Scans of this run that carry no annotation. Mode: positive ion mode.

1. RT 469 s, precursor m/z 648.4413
mz	relative abundance
172.9558	0.01
175.1087	0.01
214.9435	0.01
254.9645	0.02
608.4175	0.06
609.4190	0.02
628.4173	0.01
628.7586	0.14
629.0925	0.14
629.4277	0.08
629.7635	0.04
630.0956	0.02
645.5480	0.01
648.4402	1.00

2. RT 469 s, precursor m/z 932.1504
mz	relative abundance
835.5801	0.02
836.0805	0.02
840.3383	0.01
840.8322	0.01
864.5983	0.01
876.9258	0.04
877.2595	0.04
877.5935	0.04
877.9282	0.02
911.2849	0.03
911.6230	0.02
911.9575	0.01
930.6414	0.05
932.1511	1.00

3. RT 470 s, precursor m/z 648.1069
mz	relative abundance
117.0606	0.01
172.9543	0.01
240.9489	0.01
254.9668	0.01
608.4218	0.07
609.4212	0.03
628.4229	0.01
628.7570	0.12
629.0922	0.11
629.4265	0.06
629.7601	0.03
630.0925	0.01
645.5599	0.01
648.1069	1.00

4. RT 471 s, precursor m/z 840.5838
mz	relative abundance
779.8641	0.07
796.5494	0.08
796.8013	0.11
797.0503	0.10
814.2202	0.08
825.8188	0.06
826.0735	0.06
826.3242	0.06
836.0831	0.09
836.5836	0.85
837.0856	1.00
837.5876	0.32
838.0891	0.08
840.5852	0.70

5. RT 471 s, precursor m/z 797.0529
mz	relative abundance
254.9657	0.05
512.6693	0.06
648.1019	0.06
745.8364	0.07
762.2551	0.05
779.5306	0.14
779.8578	0.14
793.5380	0.06
794.2032	0.72
794.5400	0.90
794.8738	0.64
795.2054	0.38
795.5409	0.14
797.0504	1.00

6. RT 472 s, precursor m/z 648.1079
mz	relative abundance
117.0612	0.01
172.9560	0.01
240.9467	0.01
244.1114	0.01
447.2878	0.01
505.3319	0.01
608.4200	0.08
609.4251	0.03
628.7602	0.07
629.0947	0.04
629.4274	0.04
629.7643	0.01
645.5483	0.01
648.1069	1.00

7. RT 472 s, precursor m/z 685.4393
mz	relative abundance
176.0415	0.01
186.9730	0.01
519.2567	0.02
628.7562	0.01
647.3540	0.01
648.3585	0.01
662.7792	0.02
663.1166	0.01
667.4554	0.02
682.1284	0.01
682.4634	0.02
682.7982	0.01
683.4252	0.01
685.4381	1.00

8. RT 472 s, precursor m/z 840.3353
mz	relative abundance
779.5305	0.04
796.5515	0.05
796.8037	0.09
797.0526	0.08
797.3032	0.07
813.8854	0.07
814.2200	0.06
822.3250	0.05
836.0859	0.16
836.5850	1.00
837.0862	0.51
837.5882	0.15
838.0914	0.04
840.3345	0.48

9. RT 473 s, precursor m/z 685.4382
mz	relative abundance
184.8638	0.01
240.9491	0.01
519.2526	0.01
647.3592	0.01
662.7812	0.01
663.1149	0.01
663.4453	0.01
667.4538	0.01
667.7888	0.02
682.1235	0.02
682.4639	0.04
682.8019	0.01
683.5583	0.01
685.4377	1.00

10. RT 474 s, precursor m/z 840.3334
mz	relative abundance
779.5288	0.06
779.8667	0.06
780.1987	0.06
796.5529	0.07
796.7996	0.10
797.0515	0.11
813.8837	0.12
814.2190	0.08
825.8240	0.06
836.0812	0.16
836.5829	1.00
837.0845	0.50
837.5850	0.20
840.3323	0.63

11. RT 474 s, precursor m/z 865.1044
mz	relative abundance
813.5482	0.05
814.2206	0.04
826.0715	0.04
835.5810	0.14
836.0787	0.12
836.5834	0.04
840.3417	0.03
840.8309	0.04
862.2513	0.19
862.5842	0.30
862.9199	0.25
863.2496	0.13
863.5855	0.06
865.1031	1.00

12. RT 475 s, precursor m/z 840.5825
mz	relative abundance
779.5290	0.08
779.8585	0.07
780.1941	0.07
796.7998	0.24
797.0491	0.11
797.3029	0.08
813.8853	0.09
814.2155	0.14
822.3196	0.08
822.5754	0.08
836.5823	0.30
837.0836	0.51
837.5820	0.15
840.5823	1.00

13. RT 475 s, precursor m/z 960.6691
mz	relative abundance
254.9636	0.01
828.5606	0.02
836.5876	0.02
862.9203	0.01
864.5961	0.02
865.1141	0.01
877.2582	0.02
910.9538	0.01
911.2892	0.02
911.6201	0.01
924.1416	0.01
931.6544	0.04
932.1533	0.02
960.6688	1.00

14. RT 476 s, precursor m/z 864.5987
mz	relative abundance
157.0962	0.03
813.5465	0.03
813.8889	0.03
826.3280	0.02
835.5756	0.08
836.0793	0.06
836.5880	0.03
840.3215	0.02
840.5801	0.03
840.8325	0.03
862.2510	0.24
862.5842	0.29
862.9182	0.26
864.5991	1.00

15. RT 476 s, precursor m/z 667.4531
mz	relative abundance
186.9706	0.03
214.9460	0.02
228.9610	0.02
519.2598	0.08
520.2577	0.03
647.4314	0.04
647.7603	0.04
648.1052	0.46
648.4372	0.43
648.7731	0.25
649.1064	0.09
649.4417	0.03
665.3564	0.10
667.4515	1.00

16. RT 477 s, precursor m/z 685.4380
mz	relative abundance
648.1038	0.01
662.4395	0.01
662.7851	0.01
663.1123	0.01
663.4553	0.01
667.4525	0.02
667.7874	0.03
668.1207	0.01
682.1254	0.02
682.4620	0.04
682.7950	0.02
683.1311	0.01
683.4607	0.01
685.4374	1.00

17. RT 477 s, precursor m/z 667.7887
mz	relative abundance
186.9721	0.01
214.9481	0.01
228.9634	0.02
519.2576	0.08
520.2619	0.01
647.4305	0.02
647.7706	0.03
648.1044	0.44
648.4404	0.45
648.7751	0.23
649.1078	0.09
649.4423	0.03
665.3565	0.07
667.7880	1.00

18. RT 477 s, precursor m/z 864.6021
mz	relative abundance
813.5483	0.02
813.8872	0.02
814.2209	0.02
825.8239	0.02
826.0718	0.02
835.5820	0.03
836.0798	0.02
840.3334	0.03
840.5816	0.03
841.0840	0.02
862.2487	0.15
862.5845	0.28
862.9204	0.20
864.6002	1.00

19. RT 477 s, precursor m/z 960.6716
mz	relative abundance
175.1108	0.01
847.9059	0.01
848.2481	0.01
862.5804	0.01
865.1243	0.01
865.5966	0.01
896.6077	0.01
910.9471	0.01
911.2777	0.02
911.6169	0.02
911.9615	0.02
931.6536	0.01
932.1472	0.01
960.6691	1.00

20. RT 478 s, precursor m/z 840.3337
mz	relative abundance
796.5452	0.09
796.8024	0.23
797.0550	0.18
797.3019	0.12
797.5582	0.12
813.8826	0.17
814.2187	0.19
814.5529	0.10
825.8265	0.09
826.0743	0.09
836.5809	0.32
836.8300	0.09
837.0830	0.28
840.3328	1.00

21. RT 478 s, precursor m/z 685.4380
mz	relative abundance
104.9590	0.01
176.0385	0.01
519.2653	0.01
648.4438	0.01
663.1150	0.01
667.4515	0.03
667.7918	0.03
668.1287	0.01
681.7879	0.01
682.1308	0.04
682.4660	0.04
682.7997	0.02
683.4673	0.01
685.4376	1.00

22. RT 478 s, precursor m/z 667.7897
mz	relative abundance
172.9545	0.02
214.9447	0.01
228.9643	0.01
254.9661	0.01
519.2579	0.06
520.2614	0.02
647.7725	0.02
648.1069	0.43
648.4411	0.37
648.7748	0.19
649.1107	0.06
649.4445	0.03
665.3602	0.04
667.7885	1.00

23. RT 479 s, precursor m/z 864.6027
mz	relative abundance
157.0950	0.02
813.8945	0.02
814.2172	0.01
825.8182	0.01
826.0734	0.02
840.3314	0.02
840.5789	0.02
840.8302	0.02
841.0831	0.02
847.9091	0.02
862.2495	0.14
862.5845	0.20
862.9208	0.13
864.6022	1.00

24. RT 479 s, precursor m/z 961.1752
mz	relative abundance
447.2848	0.01
847.9073	0.01
864.5953	0.02
865.0977	0.01
877.6001	0.01
881.5980	0.01
893.6248	0.01
896.6051	0.01
911.6213	0.02
911.9585	0.01
916.6487	0.01
957.6194	0.01
959.6603	0.05
961.1735	1.00

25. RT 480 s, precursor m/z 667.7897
mz	relative abundance
104.9594	0.01
117.0584	0.02
172.9566	0.02
176.0432	0.01
254.9655	0.02
519.2607	0.04
520.2614	0.02
648.1057	0.32
648.4437	0.22
648.7753	0.13
649.1083	0.07
649.4437	0.02
665.3499	0.03
667.7885	1.00

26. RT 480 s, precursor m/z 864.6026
mz	relative abundance
157.0952	0.02
811.5558	0.01
813.5548	0.02
813.8825	0.02
826.0740	0.02
840.3335	0.02
840.5851	0.03
840.8377	0.02
847.5877	0.01
847.9120	0.02
862.2515	0.10
862.5857	0.15
862.9195	0.12
864.6033	1.00

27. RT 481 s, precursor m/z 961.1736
mz	relative abundance
175.1077	0.01
447.2872	0.01
840.5824	0.02
847.9102	0.02
864.6054	0.03
865.1143	0.01
865.6038	0.02
881.5969	0.01
893.6213	0.01
896.6032	0.02
896.9480	0.01
897.2750	0.02
959.6572	0.05
961.1718	1.00

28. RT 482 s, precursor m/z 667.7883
mz	relative abundance
104.9589	0.01
117.0589	0.01
254.9683	0.01
389.2416	0.01
447.2868	0.01
519.2571	0.03
520.2591	0.01
648.1056	0.18
648.4418	0.18
648.7745	0.10
649.1103	0.04
649.4414	0.01
665.3494	0.01
667.7881	1.00

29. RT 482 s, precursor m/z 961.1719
mz	relative abundance
254.9704	0.02
563.3768	0.02
840.5795	0.02
847.9099	0.02
848.2646	0.02
864.6033	0.04
865.0995	0.02
866.0952	0.02
881.9380	0.02
894.1285	0.02
897.2847	0.02
910.9638	0.02
959.6565	0.05
961.1713	1.00

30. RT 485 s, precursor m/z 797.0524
mz	relative abundance
473.9760	0.06
667.4511	0.07
667.7942	0.09
751.5011	0.07
776.7686	0.08
793.5376	0.10
793.8732	0.06
794.1362	0.06
794.2066	0.11
794.5380	0.13
794.8760	0.09
795.2083	0.08
795.5447	0.09
797.0504	1.00

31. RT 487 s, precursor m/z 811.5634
mz	relative abundance
667.4534	0.10
750.8417	0.07
765.7609	0.08
796.5543	0.19
796.8028	0.42
797.0522	0.39
797.3004	0.27
797.5485	0.09
807.8099	0.07
808.5425	0.08
808.8794	0.10
809.2138	0.18
809.5540	0.10
811.5627	1.00

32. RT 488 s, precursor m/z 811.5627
mz	relative abundance
473.9790	0.09
667.4574	0.08
796.5485	0.17
796.8003	0.32
797.0519	0.43
797.3008	0.30
797.5551	0.15
797.8049	0.11
807.8044	0.09
808.5466	0.11
808.8826	0.12
809.2154	0.16
809.5443	0.07
811.5619	1.00

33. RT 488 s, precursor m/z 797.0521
mz	relative abundance
172.9553	0.06
667.7938	0.07
668.1212	0.07
745.5071	0.07
750.1772	0.08
751.5052	0.06
777.0174	0.11
777.2693	0.06
793.5210	0.06
793.8654	0.08
794.2097	0.15
794.5425	0.21
794.8762	0.14
797.0528	1.00

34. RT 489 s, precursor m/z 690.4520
mz	relative abundance
666.7801	0.04
667.1204	0.05
667.4534	0.84
667.7886	0.85
668.1214	0.46
668.4578	0.23
668.7903	0.11
686.4567	0.08
686.8023	0.35
687.1368	1.00
687.4672	0.87
687.8052	0.32
688.1365	0.12
688.4657	0.14

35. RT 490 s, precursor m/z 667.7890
mz	relative abundance
117.0584	0.01
186.0989	0.01
233.1562	0.01
389.2396	0.01
447.2880	0.01
519.2605	0.01
648.1035	0.01
648.4426	0.01
648.7735	0.01
667.7886	1.00

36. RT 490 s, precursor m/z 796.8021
mz	relative abundance
176.0444	0.04
268.9825	0.04
435.2863	0.04
667.4509	0.10
667.7935	0.06
750.5073	0.04
776.5215	0.05
793.5319	0.07
793.8702	0.07
794.2031	0.11
794.5417	0.15
794.8705	0.07
795.1940	0.04
796.8022	1.00

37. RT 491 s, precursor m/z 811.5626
mz	relative abundance
667.7814	0.09
765.7637	0.08
796.5514	0.20
796.8038	0.32
797.0533	0.31
797.3061	0.30
797.5590	0.12
797.8081	0.08
808.5442	0.09
808.8832	0.15
809.2151	0.15
809.5490	0.12
809.8822	0.09
811.5623	1.00

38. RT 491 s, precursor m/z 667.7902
mz	relative abundance
117.0587	0.01
175.1087	0.01
389.2437	0.01
438.2779	0.01
496.3263	0.01
505.3329	0.01
519.2599	0.02
667.7894	1.00

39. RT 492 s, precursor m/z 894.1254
mz	relative abundance
811.5621	0.02
832.8946	0.04
833.2384	0.03
833.5650	0.04
833.8932	0.02
840.3382	0.03
840.5883	0.03
854.5904	0.03
854.8434	0.07
855.0944	0.05
855.3437	0.04
867.5901	0.04
891.8632	0.02
894.1263	1.00

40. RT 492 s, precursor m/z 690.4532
mz	relative abundance
667.4533	0.44
667.7888	0.45
668.1231	0.26
668.4561	0.14
668.7934	0.04
686.4399	0.11
686.8019	0.34
687.1368	0.86
687.4579	1.00
687.8057	0.31
688.1381	0.11
688.4535	0.17

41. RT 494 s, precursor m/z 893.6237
mz	relative abundance
157.0957	0.03
158.9372	0.03
229.1223	0.04
832.9004	0.04
833.2365	0.07
833.5652	0.06
854.5942	0.04
854.8387	0.05
855.0936	0.05
855.3436	0.04
867.2548	0.05
867.5902	0.06
867.9285	0.04
893.6244	1.00

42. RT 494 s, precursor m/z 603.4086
mz	relative abundance
104.9592	0.09
162.9697	0.03
172.9552	0.07
176.0396	0.04
186.9747	0.04
209.9247	0.03
214.9461	0.03
309.1558	0.03
519.2580	0.47
520.2633	0.16
521.2653	0.04
600.3320	0.04
601.5505	0.11
603.4075	1.00

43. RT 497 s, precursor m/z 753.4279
mz	relative abundance
88.0760	0.11
685.4388	1.00
686.4422	0.49
687.4467	0.11
750.1747	0.03
750.5119	0.04
750.8476	0.02
751.1735	0.02

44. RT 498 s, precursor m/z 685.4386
mz	relative abundance
685.4385	1.00

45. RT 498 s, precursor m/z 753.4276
mz	relative abundance
88.0759	0.10
685.4386	1.00
686.4414	0.49
687.4453	0.10
688.4468	0.02
750.1774	0.03
750.5123	0.03
750.8516	0.03

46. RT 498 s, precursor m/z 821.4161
mz	relative abundance
158.1276	0.10
685.4374	1.00
686.4431	0.37
687.4443	0.09
818.2208	0.07
818.5582	0.11
818.8899	0.08
819.2300	0.04

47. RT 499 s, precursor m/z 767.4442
mz	relative abundance
101.0383	0.05
102.0940	0.33
103.0979	0.03
685.4384	1.00
686.4409	0.49
686.8018	0.03
687.1360	0.04
687.4473	0.13
706.1493	0.03
706.4797	0.03
764.8483	0.04
765.1878	0.07
765.5226	0.06
765.7654	0.04

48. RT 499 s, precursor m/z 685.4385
mz	relative abundance
685.4382	1.00

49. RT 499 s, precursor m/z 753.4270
mz	relative abundance
88.0760	0.10
685.4384	1.00
686.4417	0.50
687.4459	0.11
750.1787	0.03
750.5084	0.03
750.8438	0.03

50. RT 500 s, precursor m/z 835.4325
mz	relative abundance
173.0534	0.02
685.4382	1.00
686.4413	0.48
687.4452	0.10
796.7972	0.02
811.5629	0.02
832.8976	0.05
833.2330	0.05
833.5700	0.04
833.9034	0.02

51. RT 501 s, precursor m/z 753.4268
mz	relative abundance
88.0759	0.09
685.4377	1.00
686.4390	0.49
687.4439	0.13
706.1491	0.02
750.1767	0.03
750.5168	0.04

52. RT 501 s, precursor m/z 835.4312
mz	relative abundance
685.4385	1.00
686.4421	0.42
687.4446	0.11
796.7931	0.02
797.0547	0.02
832.8991	0.03
833.2377	0.03
833.5729	0.04

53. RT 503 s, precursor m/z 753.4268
mz	relative abundance
88.0760	0.08
685.4377	1.00
686.4409	0.47
687.4448	0.12
750.1742	0.02
750.5145	0.02
750.8483	0.02

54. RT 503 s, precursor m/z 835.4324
mz	relative abundance
175.0103	0.02
685.4382	1.00
686.4410	0.38
687.4450	0.11
832.8969	0.02
833.2348	0.02
833.5731	0.04

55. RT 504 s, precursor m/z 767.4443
mz	relative abundance
101.0366	0.02
102.0936	0.24
103.0974	0.02
685.4377	1.00
686.4410	0.45
686.7986	0.02
687.1374	0.03
687.4477	0.13
706.4817	0.03
764.8492	0.03
765.1897	0.03
765.5234	0.02

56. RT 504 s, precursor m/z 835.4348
mz	relative abundance
685.4406	1.00
686.4434	0.42
687.4476	0.10
796.7993	0.02
797.0505	0.02
833.2393	0.02
833.5787	0.02

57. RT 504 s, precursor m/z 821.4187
mz	relative abundance
158.1278	0.06
685.4397	1.00
686.4435	0.46
687.4476	0.12
818.2261	0.05
818.5579	0.05
818.8954	0.03

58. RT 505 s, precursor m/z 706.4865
mz	relative abundance
495.2646	0.06
496.2669	0.03
551.3287	0.15
552.3325	0.04
607.3947	0.17
608.3968	0.06
663.4547	0.22
664.4617	0.06
686.1265	0.02
686.8036	0.53
687.1377	0.39
687.4723	0.30
687.8057	0.11
706.4863	1.00

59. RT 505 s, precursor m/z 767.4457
mz	relative abundance
102.0941	0.23
103.0979	0.02
685.4395	1.00
686.4435	0.44
686.8080	0.04
687.1402	0.04
687.4476	0.14
688.4485	0.02
706.1522	0.03
706.4871	0.04
707.1613	0.02
764.8591	0.03
765.1863	0.03
765.5159	0.03

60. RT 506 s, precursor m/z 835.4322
mz	relative abundance
685.4381	1.00
686.4415	0.41
687.4443	0.09
688.4410	0.02
796.8014	0.02
833.5710	0.03

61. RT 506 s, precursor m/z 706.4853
mz	relative abundance
495.2604	0.06
496.2655	0.02
551.3294	0.09
552.3290	0.04
607.3894	0.17
608.3967	0.05
663.4565	0.12
664.4578	0.05
686.8033	0.34
687.1363	0.40
687.4727	0.23
687.8058	0.07
688.1357	0.02
706.4847	1.00

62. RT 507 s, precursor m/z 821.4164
mz	relative abundance
158.1279	0.07
685.4378	1.00
686.4420	0.45
687.4440	0.12
818.2299	0.02
818.5597	0.04
818.8932	0.04

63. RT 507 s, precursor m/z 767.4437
mz	relative abundance
102.0935	0.24
104.9587	0.03
685.4377	1.00
686.4413	0.46
686.8049	0.02
687.1405	0.03
687.4463	0.11
688.4517	0.03
706.1531	0.03
706.4825	0.06
706.8203	0.03
764.8541	0.02
765.1895	0.04
765.5167	0.03

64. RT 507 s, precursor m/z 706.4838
mz	relative abundance
495.2631	0.07
496.2643	0.02
551.3228	0.12
552.3254	0.04
607.3884	0.14
608.3961	0.06
663.4519	0.15
664.4607	0.06
686.8016	0.29
687.1360	0.35
687.4697	0.20
687.8049	0.08
688.1360	0.04
706.4814	1.00

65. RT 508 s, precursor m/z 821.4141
mz	relative abundance
158.1283	0.07
685.4365	1.00
686.4399	0.42
687.4443	0.10
818.2194	0.03
818.5593	0.03
818.8928	0.02

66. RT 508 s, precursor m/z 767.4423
mz	relative abundance
101.0366	0.03
102.0940	0.24
104.9592	0.02
685.4362	1.00
686.4391	0.42
686.7915	0.02
687.1319	0.04
687.4451	0.12
706.1477	0.05
706.4816	0.06
706.8163	0.05
765.1853	0.03
765.5241	0.02

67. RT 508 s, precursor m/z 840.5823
mz	relative abundance
175.0084	0.12
176.9888	0.13
685.4343	0.21
686.4413	0.42
687.4424	0.54
688.4422	0.10
796.8028	0.12
797.0489	0.14
826.0723	0.12
837.5672	0.16
837.9077	0.14
838.2355	0.24
838.5718	0.12
840.5817	1.00

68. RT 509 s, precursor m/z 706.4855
mz	relative abundance
495.2625	0.04
496.2686	0.02
551.3289	0.09
552.3300	0.03
607.3890	0.08
608.3950	0.04
663.4545	0.09
664.4603	0.04
686.8018	0.28
687.1365	0.26
687.4720	0.16
687.8067	0.07
688.1400	0.02
706.4842	1.00

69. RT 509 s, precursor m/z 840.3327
mz	relative abundance
685.4380	0.14
686.4395	0.46
687.4454	0.28
796.8003	0.18
797.0560	0.13
797.3042	0.12
825.8232	0.13
826.0831	0.09
836.8287	0.09
837.5724	0.15
837.9059	0.28
838.2363	0.18
838.5721	0.16
840.3330	1.00

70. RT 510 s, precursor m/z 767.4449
mz	relative abundance
102.0937	0.38
685.4388	1.00
686.4410	0.51
686.8035	0.07
687.1459	0.08
687.4525	0.13
706.1478	0.10
706.4852	0.20
706.8204	0.13
707.1542	0.05
764.5184	0.05
764.8576	0.10
765.1910	0.05
765.5084	0.04

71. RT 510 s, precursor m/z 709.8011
mz	relative abundance
551.3293	0.07
607.3923	0.08
663.4554	0.07
686.8026	0.32
687.1357	0.29
687.4717	0.22
687.8022	0.09
688.1428	0.04
706.1506	0.49
706.4854	1.00
706.8182	0.70
707.1528	0.34
707.4830	0.12
707.8214	0.05

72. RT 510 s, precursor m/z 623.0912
mz	relative abundance
156.9649	0.05
172.9549	0.12
176.0420	0.07
186.9712	0.06
196.9691	0.06
240.9480	0.08
254.9672	0.09
295.1039	0.05
539.9981	0.10
609.0818	0.05
619.4201	0.04
620.4447	0.06
621.4118	0.10
623.0915	1.00

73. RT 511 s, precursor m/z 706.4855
mz	relative abundance
495.2621	0.03
551.3284	0.05
552.3330	0.01
607.3929	0.05
608.3952	0.03
663.4559	0.04
664.4557	0.02
686.8036	0.21
687.1358	0.25
687.4709	0.11
687.8092	0.05
688.1403	0.02
703.4395	0.01
706.4846	1.00

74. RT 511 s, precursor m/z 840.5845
mz	relative abundance
686.4416	0.12
687.4491	0.14
796.8044	0.13
797.0574	0.12
797.3021	0.07
825.8250	0.09
826.0780	0.11
836.8270	0.07
837.0774	0.12
837.5743	0.20
837.9067	0.22
838.2433	0.20
838.5786	0.08
840.5859	1.00

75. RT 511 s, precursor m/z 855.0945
mz	relative abundance
811.3128	0.28
811.5629	0.36
811.8177	0.18
840.0800	0.28
840.3339	0.49
840.5865	0.58
840.8389	0.42
841.0827	0.20
852.2460	0.46
852.5860	0.65
852.9159	0.46
853.2518	0.28
853.5857	0.18
855.0961	1.00

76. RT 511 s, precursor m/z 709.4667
mz	relative abundance
551.3257	0.03
607.3920	0.04
663.4559	0.03
686.8033	0.14
687.1367	0.16
687.4720	0.12
687.8077	0.05
705.8121	0.06
706.1508	0.76
706.4849	1.00
706.8192	0.59
707.1543	0.30
707.4844	0.14
707.8224	0.03

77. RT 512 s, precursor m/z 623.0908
mz	relative abundance
172.9541	0.08
176.0405	0.11
186.9723	0.07
200.9301	0.05
240.9468	0.10
254.9665	0.13
268.9829	0.06
540.0046	0.09
559.5242	0.06
619.4364	0.07
620.3840	0.07
620.4346	0.06
621.4163	0.09
623.0870	1.00

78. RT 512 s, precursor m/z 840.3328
mz	relative abundance
686.4395	0.23
687.4443	0.09
796.5496	0.12
796.7983	0.14
797.0475	0.15
825.8206	0.12
826.0765	0.10
836.8269	0.10
837.0850	0.10
837.5712	0.24
837.9073	0.26
838.2382	0.22
838.5729	0.11
840.3310	1.00

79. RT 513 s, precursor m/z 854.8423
mz	relative abundance
811.0641	0.15
811.3152	0.27
811.5630	0.33
811.8160	0.20
840.0817	0.23
840.3339	0.54
840.5851	0.47
840.8303	0.39
841.0890	0.20
852.2453	0.35
852.5795	0.39
852.9157	0.34
853.2510	0.24
854.8438	1.00

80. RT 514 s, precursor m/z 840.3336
mz	relative abundance
686.4412	0.16
687.4448	0.09
796.5507	0.14
796.7971	0.12
797.0520	0.13
797.3013	0.09
822.3160	0.08
822.5651	0.07
837.0819	0.14
837.5703	0.20
837.9031	0.27
838.2396	0.25
838.5691	0.15
840.3321	1.00

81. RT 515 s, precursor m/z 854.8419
mz	relative abundance
811.0587	0.21
811.3154	0.36
811.5618	0.27
811.8154	0.20
840.0827	0.25
840.3323	0.54
840.5844	0.57
840.8374	0.34
841.0894	0.17
852.2447	0.23
852.5799	0.31
852.9167	0.33
853.2478	0.16
854.8455	1.00

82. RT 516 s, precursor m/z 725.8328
mz	relative abundance
685.4376	1.00
686.4399	0.47
687.4453	0.12
706.1499	0.11
706.4837	0.10
706.8180	0.05
707.1520	0.03
725.8313	0.14

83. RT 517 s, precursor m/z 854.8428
mz	relative abundance
811.3104	0.41
811.5649	0.27
811.8111	0.13
840.0841	0.28
840.3337	0.52
840.5853	0.48
840.8315	0.36
841.0839	0.15
851.5927	0.13
852.2448	0.17
852.5801	0.19
852.9136	0.22
853.2515	0.12
854.8408	1.00

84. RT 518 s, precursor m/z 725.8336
mz	relative abundance
685.4386	1.00
686.4424	0.48
687.4445	0.09
706.1514	0.12
706.4855	0.12
706.8181	0.07
707.1555	0.04
725.8329	0.20

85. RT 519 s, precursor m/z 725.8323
mz	relative abundance
685.4370	1.00
686.4403	0.50
687.4437	0.12
706.1493	0.16
706.4838	0.13
706.8174	0.08
707.1546	0.04
725.8317	0.26

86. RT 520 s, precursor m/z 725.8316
mz	relative abundance
685.4370	1.00
686.4404	0.50
687.4439	0.11
706.1486	0.15
706.4826	0.15
706.8207	0.09
707.1506	0.04
725.8306	0.27

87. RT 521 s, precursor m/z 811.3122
mz	relative abundance
706.1460	0.13
706.4824	0.12
706.8132	0.09
789.5447	0.07
796.5441	0.11
796.8008	0.18
797.0551	0.20
797.2972	0.15
808.2161	0.08
808.5488	0.13
808.8919	0.08
809.2887	0.07
809.5455	0.08
811.3119	1.00

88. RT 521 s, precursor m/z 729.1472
mz	relative abundance
685.4371	1.00
686.4403	0.55
687.4429	0.13
706.1483	0.22
706.4841	0.23
706.8168	0.14
707.1515	0.06
707.4884	0.03
725.4960	0.17
725.8313	0.33
726.1666	0.28
726.5009	0.12
726.8329	0.05
727.1677	0.02

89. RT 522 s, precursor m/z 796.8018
mz	relative abundance
706.1501	0.14
706.4877	0.13
706.8124	0.10
725.4902	0.10
725.8362	0.15
740.1725	0.10
740.8461	0.08
758.5120	0.07
780.2810	0.08
794.5261	0.15
794.7802	0.10
795.0246	0.19
795.2812	0.11
796.8018	1.00

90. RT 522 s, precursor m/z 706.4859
mz	relative abundance
389.2414	0.01
409.2561	0.01
438.2849	0.01
447.2864	0.01
467.3042	0.01
551.3361	0.01
559.5172	0.01
607.3929	0.01
608.3981	0.01
663.4617	0.01
687.1439	0.01
703.4338	0.03
704.4335	0.02
706.4855	1.00

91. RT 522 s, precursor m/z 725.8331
mz	relative abundance
685.4388	1.00
686.4422	0.48
687.4469	0.12
706.1504	0.18
706.4853	0.19
706.8199	0.10
707.1575	0.04
725.8318	0.37

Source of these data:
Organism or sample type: Paenibacillus
Mass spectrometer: impact HD
Preparation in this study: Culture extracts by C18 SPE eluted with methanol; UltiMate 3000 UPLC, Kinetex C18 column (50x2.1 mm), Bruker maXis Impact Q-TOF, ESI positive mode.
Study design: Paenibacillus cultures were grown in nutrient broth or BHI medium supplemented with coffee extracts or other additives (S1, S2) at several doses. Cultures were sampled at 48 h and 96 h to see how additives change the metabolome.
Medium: BHI
Material: bacterial culture extract
Time: 48 h
Title: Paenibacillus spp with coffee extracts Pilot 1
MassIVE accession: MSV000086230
